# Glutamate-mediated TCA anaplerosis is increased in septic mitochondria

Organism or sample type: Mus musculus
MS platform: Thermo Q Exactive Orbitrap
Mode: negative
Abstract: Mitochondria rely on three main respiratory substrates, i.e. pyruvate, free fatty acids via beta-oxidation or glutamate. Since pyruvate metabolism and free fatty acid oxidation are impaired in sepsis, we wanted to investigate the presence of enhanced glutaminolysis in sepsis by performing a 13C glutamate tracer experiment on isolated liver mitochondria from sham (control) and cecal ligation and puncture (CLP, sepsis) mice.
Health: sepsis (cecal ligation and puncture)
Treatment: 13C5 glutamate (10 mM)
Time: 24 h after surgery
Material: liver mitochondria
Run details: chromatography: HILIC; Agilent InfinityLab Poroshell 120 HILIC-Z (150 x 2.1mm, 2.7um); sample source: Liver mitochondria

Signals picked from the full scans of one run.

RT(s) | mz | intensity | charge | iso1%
984 | 173.010 | 1.2e6 | 1 | 6
984 | 129.020 | 6.4e5 | 1 | 8
985 | 191.020 | 3.7e6 | 1 | 7
985 | 110.976 | 1.1e6 | - | -
985 | 111.009 | 5.6e5 | 1 | 6
986 | 302.152 | 4.4e5 | 1 | 16
987 | 143.035 | 2.6e5 | - | -
988 | 103.040 | 4.1e6 | - | -
988 | 243.136 | 2.8e6 | 1 | 11
988 | 138.020 | 2.9e5 | - | -
990 | 182.046 | 4.1e5 | 1 | 9
990 | 257.152 | 2.6e5 | 1 | 16
990 | 87.045 | 4.5e6 | - | -
991 | 159.103 | 2.0e6 | - | -
994 | 127.015 | 1.0e6 | - | -
994 | 105.038 | 8.4e5 | - | -
994 | 119.035 | 2.5e5 | - | -
995 | 103.040 | 4.8e6 | - | -
996 | 373.190 | 2.3e5 | - | -
997 | 314.210 | 3.7e5 | - | -
998 | 286.240 | 4.5e6 | 1 | 18
998 | 214.182 | 2.6e6 | - | -
998 | 368.243 | 3.1e5 | 1 | 21
999 | 300.194 | 5.1e5 | 1 | 16
1001 | 327.136 | 2.2e6 | 1 | 21
1001 | 409.140 | 2.7e5 | 1 | 21
1002 | 349.118 | 2.3e5 | 1 | 23
1002 | 103.040 | 4.7e6 | - | -
1002 | 119.035 | 2.5e5 | - | -
1008 | 87.045 | 5.2e6 | - | -
1008 | 156.013 | 5.7e5 | 1 | 5
1012 | 159.103 | 2.9e6 | - | -
1014 | 145.087 | 2.2e6 | - | -
1014 | 602.318 | 3.8e5 | 1 | 24
1014 | 119.035 | 2.4e5 | - | -
1014 | 103.040 | 4.6e6 | - | -
1014 | 110.976 | 1.1e6 | - | -
1015 | 191.020 | 7.9e5 | - | -
1017 | 121.030 | 1.9e6 | - | -
1017 | 129.056 | 4.5e5 | 1 | 8
